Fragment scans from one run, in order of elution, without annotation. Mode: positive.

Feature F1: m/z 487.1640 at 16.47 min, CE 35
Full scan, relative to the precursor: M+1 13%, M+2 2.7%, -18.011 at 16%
144.992/0.01
162.937/0.04
229.098/0.01
241.014/0.03
253.063/0.02
258.743/0.04
270.984/0.06
289.028/0.15
306.876/0.11
324.926/1.00
450.973/0.05
468.471/0.02
469.203/0.05

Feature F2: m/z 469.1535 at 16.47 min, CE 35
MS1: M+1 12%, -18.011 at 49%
145.142/0.02
198.060/0.03
199.088/0.04
229.028/0.02
231.023/0.02
240.948/0.04
247.046/0.02
251.137/0.04
271.218/0.02
274.148/0.03
275.057/0.02
289.042/0.27
290.316/0.04
307.066/0.38
325.077/0.35
334.247/0.01
335.065/0.02
342.864/0.02
349.010/0.05
371.294/0.02
373.150/0.02
378.690/0.03
384.852/0.02
402.894/0.06
409.070/0.04
414.759/0.04
420.983/0.03
423.168/0.02
427.295/0.03
433.362/0.08
441.515/0.02
442.170/0.08
451.070/1.00
455.906/0.05
456.967/0.07
460.188/0.11

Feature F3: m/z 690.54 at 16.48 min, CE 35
381.425/0.24
492.034/1.00
672.335/0.42

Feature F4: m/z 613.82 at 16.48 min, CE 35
275.124/0.15
289.140/0.04
353.100/0.15
355.358/0.10
361.723/0.27
439.136/0.24
442.217/0.60
443.217/1.00
444.034/0.06
451.106/0.23
451.720/0.42
452.449/0.04
455.346/0.10
532.431/0.20
540.301/0.09
551.536/0.10
553.015/0.06
560.356/0.10
593.627/0.11
594.726/0.11
595.339/0.15
596.302/0.24

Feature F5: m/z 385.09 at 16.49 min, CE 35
168.868/0.02
205.056/0.01
222.952/0.11
247.127/0.02
258.925/0.06
264.885/0.03
277.050/0.49
288.839/0.01
294.368/0.11
294.992/0.85
301.205/0.04
306.974/0.07
313.155/0.02
319.025/0.02
324.972/0.58
331.084/0.05
336.961/0.07
349.038/0.43
366.966/1.00
375.797/0.02

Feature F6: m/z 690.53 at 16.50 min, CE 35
330.726/0.34
360.613/0.50
376.647/1.00
672.420/0.61

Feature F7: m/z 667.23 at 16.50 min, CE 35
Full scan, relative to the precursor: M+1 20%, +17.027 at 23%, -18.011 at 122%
343.170/0.17
487.315/0.08
642.490/1.00
649.280/0.54

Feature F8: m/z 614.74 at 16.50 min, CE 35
325.878/0.01
362.386/0.07
434.123/0.03
443.183/1.00
443.799/0.15
455.424/0.02
486.377/0.02
543.436/0.01
560.197/0.04
579.328/0.02
596.367/0.05

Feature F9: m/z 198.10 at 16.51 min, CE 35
96.966/0.02
150.094/0.02
152.063/0.02
162.895/0.21
179.958/1.00
180.828/0.09

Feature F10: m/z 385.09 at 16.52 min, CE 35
145.056/0.05
186.865/0.02
223.026/0.10
247.220/0.01
259.100/0.08
265.004/0.09
277.006/0.45
295.004/0.84
307.102/0.03
318.790/0.02
325.030/0.45
326.108/0.02
326.713/0.02
331.038/0.04
336.988/0.09
348.986/0.37
366.956/1.00

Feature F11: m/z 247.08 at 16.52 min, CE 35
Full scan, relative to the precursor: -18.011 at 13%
84.911/0.01
94.944/0.01
99.037/0.01
102.904/0.02
114.909/0.05
117.120/0.01
122.997/0.02
126.917/0.03
132.945/0.03
138.987/0.06
144.914/0.04
147.081/0.03
150.959/0.03
157.008/0.03
160.923/0.02
162.859/0.08
165.023/0.02
168.967/0.58
175.081/0.01
180.936/0.07
182.973/0.04
187.040/0.02
193.037/0.03
199.090/0.04
200.986/0.07
204.933/0.02
211.058/0.22
217.197/0.02
219.177/0.05
229.059/1.00

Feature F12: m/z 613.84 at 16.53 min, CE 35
336.947/0.09
343.228/0.19
352.152/0.19
355.402/0.07
356.030/0.05
362.229/0.40
418.295/0.08
442.473/0.05
443.342/1.00
451.110/0.80
479.300/0.19
484.236/0.22
506.254/0.03
523.182/0.07
532.344/0.09
558.929/0.07
559.798/0.20
577.702/0.08
595.212/0.30
595.992/0.09

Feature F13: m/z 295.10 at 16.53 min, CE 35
110.937/0.03
116.930/0.11
132.973/0.07
144.950/0.05
175.126/0.04
187.151/0.08
188.890/0.10
207.124/0.13
216.846/0.08
219.056/0.05
221.171/0.11
222.971/0.07
225.081/0.05
228.917/0.04
230.910/0.05
235.071/0.34
239.237/0.17
241.269/0.22
247.151/0.14
249.229/0.35
250.247/0.08
250.863/0.10
252.201/0.07
253.908/0.07
259.068/0.38
264.763/0.13
267.238/0.04
276.320/0.18
277.163/1.00

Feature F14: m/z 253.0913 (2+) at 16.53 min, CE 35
84.727/0.03
97.058/0.02
103.286/0.02
108.927/0.03
111.002/0.01
120.973/0.03
123.132/0.04
127.007/0.06
135.056/0.02
150.832/0.03
156.191/0.05
157.098/0.04
160.899/0.02
163.010/0.05
167.144/0.02
175.145/0.02
180.254/0.02
180.911/0.07
186.766/0.21
188.180/0.01
188.992/0.07
190.971/0.05
192.157/0.01
193.084/0.08
194.769/0.02
198.973/0.24
204.860/0.01
207.038/0.21
210.875/0.01
217.017/0.55
222.942/0.07
224.575/0.03
225.207/0.04
234.476/0.16
235.085/1.00
237.839/0.01

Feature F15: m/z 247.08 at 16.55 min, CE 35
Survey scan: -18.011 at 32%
97.019/0.02
103.050/0.01
114.942/0.02
116.891/0.01
122.918/0.02
127.001/0.04
132.928/0.02
135.004/0.02
139.037/0.04
140.916/0.01
150.948/0.05
156.978/0.01
160.979/0.01
162.884/0.05
169.063/0.56
173.161/0.02
181.038/0.06
183.020/0.04
187.137/0.03
193.036/0.04
198.894/0.04
201.014/0.07
202.897/0.01
205.007/0.02
211.050/0.23
217.006/0.01
218.040/0.01
219.053/0.05
228.992/1.00
229.891/0.01

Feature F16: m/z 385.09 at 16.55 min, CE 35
193.222/0.02
223.231/0.02
234.762/0.01
258.986/0.10
265.172/0.05
277.026/0.38
289.067/0.04
294.955/0.72
301.007/0.01
307.074/0.07
318.958/0.03
325.050/0.60
326.110/0.02
330.877/0.04
337.084/0.03
349.088/0.42
367.023/1.00

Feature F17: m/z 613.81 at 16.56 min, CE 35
325.189/0.04
347.140/0.04
356.308/0.06
370.699/0.09
371.814/0.07
433.195/0.11
435.036/0.08
442.324/0.89
443.321/0.51
451.456/0.03
486.122/0.06
503.191/0.15
532.113/1.00
541.267/0.12
551.411/0.06
559.145/0.21
576.799/0.06
595.495/0.26

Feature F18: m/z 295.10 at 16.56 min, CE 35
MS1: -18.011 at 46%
114.950/0.03
132.955/0.07
135.021/0.04
145.013/0.13
157.129/0.08
163.019/0.28
171.100/0.04
189.210/0.02
191.155/0.02
199.062/0.16
202.910/0.07
205.221/0.04
207.166/0.03
217.022/0.22
235.004/0.63
240.880/0.15
249.260/0.06
259.189/0.18
264.315/0.08
267.145/0.24
276.279/0.22
277.027/1.00
284.204/0.05

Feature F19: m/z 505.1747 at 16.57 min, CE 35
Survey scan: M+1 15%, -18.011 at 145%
149.982/0.10
289.062/0.15
324.895/0.39
463.378/0.13
486.087/0.10
486.877/1.00

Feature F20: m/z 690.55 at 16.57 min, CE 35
672.382/1.00

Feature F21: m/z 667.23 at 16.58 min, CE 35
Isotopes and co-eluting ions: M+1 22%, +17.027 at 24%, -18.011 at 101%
258.921/0.23
324.971/0.21
414.439/0.25
468.014/0.22
475.787/0.13
486.998/0.35
504.146/0.71
568.684/0.80
595.310/0.23
613.226/0.33
649.171/1.00

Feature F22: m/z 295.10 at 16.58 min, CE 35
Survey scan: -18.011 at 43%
108.894/0.05
115.086/0.03
160.857/0.17
163.060/0.02
175.004/0.02
187.069/0.11
199.178/0.07
200.964/0.02
205.074/0.16
207.092/0.05
211.134/0.08
216.887/0.14
219.177/0.14
221.011/0.10
223.217/0.04
231.213/0.04
234.837/0.32
237.177/0.04
239.197/0.05
245.301/0.03
249.141/0.15
251.091/0.07
252.984/0.17
258.951/0.47
267.333/0.14
277.178/1.00
279.254/0.13
279.967/0.03

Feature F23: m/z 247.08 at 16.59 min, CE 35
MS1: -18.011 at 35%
81.028/0.01
85.035/0.02
114.931/0.04
126.908/0.02
132.867/0.02
137.086/0.02
139.016/0.07
145.006/0.06
150.851/0.04
162.977/0.06
169.042/0.62
176.882/0.01
178.988/0.01
180.912/0.09
183.106/0.06
186.987/0.06
193.129/0.05
199.034/0.04
201.096/0.05
204.942/0.02
211.069/0.19
217.079/0.01
218.939/0.03
228.991/1.00

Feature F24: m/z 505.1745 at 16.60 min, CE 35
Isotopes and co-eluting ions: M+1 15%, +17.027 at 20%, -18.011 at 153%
145.020/0.04
216.214/0.02
254.065/0.04
271.162/0.01
288.878/0.02
289.907/0.03
319.916/0.02
325.073/0.26
326.066/0.12
340.958/0.03
343.216/0.12
343.862/0.06
373.239/0.05
378.327/0.03
411.349/0.01
415.416/0.04
420.954/0.04
432.162/0.03
459.148/0.05
461.364/0.05
469.252/0.07
485.384/0.02
486.988/1.00
487.870/0.02
488.478/0.03
492.588/0.09
494.460/0.11

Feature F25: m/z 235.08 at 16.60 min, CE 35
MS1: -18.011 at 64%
80.880/0.01
97.065/0.02
108.926/0.03
110.924/0.02
114.969/0.02
123.136/0.01
126.861/0.04
129.141/0.01
131.054/0.01
135.075/0.03
139.080/0.05
146.856/0.04
148.975/0.02
150.962/0.05
152.893/0.03
156.918/0.03
161.027/0.08
163.025/0.03
164.889/0.03
166.832/0.02
168.938/0.01
171.092/0.04
175.010/0.08
177.039/0.04
179.059/0.27
181.092/0.09
188.965/0.26
190.948/0.04
193.050/0.09
199.092/0.15
204.997/0.03
207.088/0.24
217.112/1.00

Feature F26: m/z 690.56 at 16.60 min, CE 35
455.876/0.40
468.453/0.33
528.413/1.00
529.331/0.51
541.147/0.76

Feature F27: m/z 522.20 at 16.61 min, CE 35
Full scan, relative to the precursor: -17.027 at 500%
258.753/0.08
312.317/0.09
325.191/0.57
450.492/0.10
486.475/0.18
487.243/0.27
504.441/1.00
512.441/0.20

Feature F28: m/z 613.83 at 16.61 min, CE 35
246.001/0.04
257.273/0.05
272.266/0.06
291.181/0.16
306.978/0.03
325.175/0.09
343.278/0.07
353.187/0.20
355.110/0.22
361.737/0.12
431.346/0.08
433.237/0.13
440.201/0.10
442.204/0.88
443.169/1.00
451.134/0.43
466.564/0.10
484.119/0.13
487.192/0.08
500.287/0.18
523.395/0.37
524.330/0.04
530.490/0.09
532.804/0.11
535.938/0.13
539.056/0.12
541.237/0.09
559.182/0.02
564.396/0.21
578.331/0.17
596.216/0.93
597.575/0.02

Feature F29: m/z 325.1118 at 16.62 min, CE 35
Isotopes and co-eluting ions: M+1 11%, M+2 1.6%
127.074/0.03
127.992/0.02
134.958/0.02
144.882/0.04
145.999/0.05
163.859/0.08
200.033/0.02
217.880/0.02
230.085/0.02
235.923/0.03
241.773/0.04
244.168/0.01
247.986/0.03
254.058/0.08
258.922/0.05
259.875/0.15
265.996/0.01
268.073/0.04
269.231/0.16
270.230/0.02
272.059/0.27
289.832/1.00
290.827/0.01
296.014/0.01
308.052/0.17

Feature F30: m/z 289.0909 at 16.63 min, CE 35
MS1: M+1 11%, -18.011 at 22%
98.859/0.02
116.953/0.03
126.956/0.23
140.941/0.02
145.023/0.08
151.091/0.02
152.861/0.03
169.095/0.07
172.972/0.04
174.981/0.03
177.113/0.02
181.175/0.02
183.149/0.02
185.094/0.02
187.119/0.06
189.068/0.04
193.045/0.06
196.902/0.02
199.019/0.08
208.090/0.03
211.015/0.13
215.201/0.05
217.026/0.03
223.076/0.15
225.001/0.05
229.080/0.10
235.012/0.03
240.961/0.11
243.004/0.12
245.021/0.02
247.091/0.02
253.111/0.34
259.226/0.05
260.950/0.06
271.019/1.00
280.139/0.07

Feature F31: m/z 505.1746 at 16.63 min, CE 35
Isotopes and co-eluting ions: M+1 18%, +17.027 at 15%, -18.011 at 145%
204.793/0.14
250.182/0.07
288.342/0.04
289.120/0.06
325.070/0.90
326.107/0.09
342.175/0.15
343.214/0.16
377.100/0.04
388.157/0.11
415.102/0.21
421.373/0.07
431.663/0.12
469.335/0.04
474.401/0.03
476.267/0.07
486.335/0.50
487.009/1.00
488.088/0.24

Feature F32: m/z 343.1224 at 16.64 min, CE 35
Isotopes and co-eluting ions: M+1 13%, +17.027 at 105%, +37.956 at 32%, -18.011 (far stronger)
108.844/0.07
127.131/0.08
152.841/0.04
157.036/0.04
165.955/0.06
172.870/0.03
177.079/0.07
177.869/0.03
180.084/0.07
187.081/0.04
199.018/0.12
206.998/0.04
217.179/0.11
240.010/0.05
241.240/0.09
253.091/0.16
254.073/0.04
256.906/0.07
258.985/0.30
264.135/0.07
265.172/0.06
271.178/0.26
276.910/0.05
281.102/0.05
283.042/0.09
287.126/0.05
288.969/0.29
289.748/0.17
296.957/0.05
301.224/0.05
306.228/0.09
307.018/0.34
313.051/0.04
324.265/0.49
325.115/1.00
328.290/0.04

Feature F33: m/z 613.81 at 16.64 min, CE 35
317.215/0.10
384.707/0.04
416.409/0.08
432.970/0.08
442.541/0.92
443.253/1.00
444.255/0.15
451.342/0.43
523.545/0.16
532.228/0.69
539.286/0.11
540.521/0.17
559.092/0.10
562.893/0.08
578.262/0.21
595.487/0.24
596.561/0.14

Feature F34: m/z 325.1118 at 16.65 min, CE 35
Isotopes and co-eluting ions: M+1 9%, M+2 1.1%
126.863/0.02
127.957/0.02
133.034/0.01
144.877/0.05
145.983/0.05
162.969/0.05
163.931/0.06
180.122/0.01
193.818/0.01
200.070/0.01
213.204/0.01
216.828/0.02
217.937/0.02
223.959/0.01
229.097/0.01
230.059/0.03
235.902/0.02
241.185/0.01
248.067/0.02
254.025/0.07
259.024/0.08
259.885/0.16
268.169/0.05
269.241/0.15
270.188/0.03
271.984/0.24
289.817/1.00
295.965/0.02
307.997/0.23

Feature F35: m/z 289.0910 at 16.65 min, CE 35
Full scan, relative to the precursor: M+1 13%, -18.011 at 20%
109.033/0.02
116.950/0.04
120.836/0.03
126.932/0.21
134.977/0.03
150.883/0.04
152.948/0.03
162.866/0.05
168.976/0.04
171.004/0.02
172.993/0.05
181.053/0.05
187.206/0.02
189.075/0.03
192.956/0.03
199.012/0.10
200.049/0.06
201.192/0.03
207.136/0.04
208.115/0.05
211.001/0.06
213.035/0.05
215.077/0.04
217.162/0.04
223.033/0.12
225.148/0.06
229.079/0.06
235.089/0.04
241.021/0.09
243.005/0.09
245.310/0.03
247.158/0.05
252.964/0.44
261.038/0.10
271.067/1.00
279.992/0.12

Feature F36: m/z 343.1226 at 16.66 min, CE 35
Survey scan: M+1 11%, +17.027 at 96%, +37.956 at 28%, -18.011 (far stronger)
108.968/0.01
153.895/0.01
162.848/0.02
163.826/0.02
180.002/0.01
180.951/0.07
199.142/0.03
205.026/0.01
216.951/0.02
221.040/0.02
229.075/0.05
234.899/0.01
236.110/0.01
236.982/0.01
240.893/0.03
252.960/0.04
258.860/0.08
271.184/0.15
275.207/0.01
276.916/0.02
283.062/0.04
285.990/0.01
289.026/0.21
290.006/0.06
297.196/0.02
307.141/0.17
308.046/0.04
315.189/0.02
324.973/1.00
325.824/0.09

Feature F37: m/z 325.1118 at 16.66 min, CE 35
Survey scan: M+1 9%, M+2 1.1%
126.856/0.01
128.946/0.02
134.919/0.03
137.131/0.02
144.900/0.04
146.992/0.02
162.902/0.04
163.960/0.02
164.871/0.05
194.886/0.02
199.078/0.02
200.935/0.02
212.915/0.01
219.141/0.02
231.192/0.02
236.898/0.06
242.991/0.04
247.819/0.02
248.969/0.01
251.121/0.02
252.806/0.04
254.973/0.07
257.791/0.01
259.868/0.03
260.849/0.10
270.200/0.04
271.004/0.05
273.097/0.17
288.919/0.14
290.847/1.00
308.992/0.26

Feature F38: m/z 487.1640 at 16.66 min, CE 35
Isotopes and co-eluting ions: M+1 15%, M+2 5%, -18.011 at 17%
144.992/0.05
163.806/0.02
178.229/0.02
181.924/0.11
235.895/0.03
254.018/0.06
259.187/0.02
260.102/0.10
270.987/0.09
288.742/0.07
289.809/0.36
308.090/0.12
324.987/0.49
326.022/1.00
327.052/0.03
339.183/0.02
343.372/0.02
354.874/0.01
360.203/0.04
362.278/0.15
392.003/0.02
397.891/0.04
402.984/0.03
415.880/0.05
426.235/0.01
430.441/0.03
434.270/0.02
452.036/0.22
469.427/0.24
470.196/0.27

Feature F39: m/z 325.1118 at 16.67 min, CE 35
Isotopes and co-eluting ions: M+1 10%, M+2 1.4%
109.881/0.02
126.954/0.02
127.932/0.03
145.029/0.06
146.036/0.04
162.848/0.08
163.939/0.06
200.200/0.01
217.868/0.03
223.853/0.01
225.856/0.01
236.166/0.03
241.791/0.04
248.146/0.02
253.921/0.06
260.083/0.07
269.205/0.15
270.254/0.03
272.032/0.21
288.870/0.10
289.876/1.00
308.059/0.25

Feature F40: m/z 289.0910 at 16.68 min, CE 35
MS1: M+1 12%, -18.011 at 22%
108.973/0.02
116.880/0.01
127.001/0.20
144.899/0.09
149.152/0.01
151.110/0.01
152.965/0.01
157.055/0.02
162.904/0.06
169.027/0.06
171.065/0.01
172.961/0.01
176.944/0.02
181.085/0.02
186.902/0.05
193.049/0.01
195.139/0.04
199.010/0.04
202.929/0.01
207.034/0.01
207.935/0.03
208.804/0.02
210.998/0.10
215.112/0.02
217.057/0.02
223.053/0.08
225.115/0.05
229.129/0.06
235.088/0.03
241.008/0.07
242.954/0.12
253.090/0.34
259.089/0.01
261.110/0.04
271.062/1.00
280.056/0.07

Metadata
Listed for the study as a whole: food metagenome, blank sample
MS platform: LTQ-FT (Thermo Fisher Scientific)
Run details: food: Honey; organism: food metagenome
Dataset: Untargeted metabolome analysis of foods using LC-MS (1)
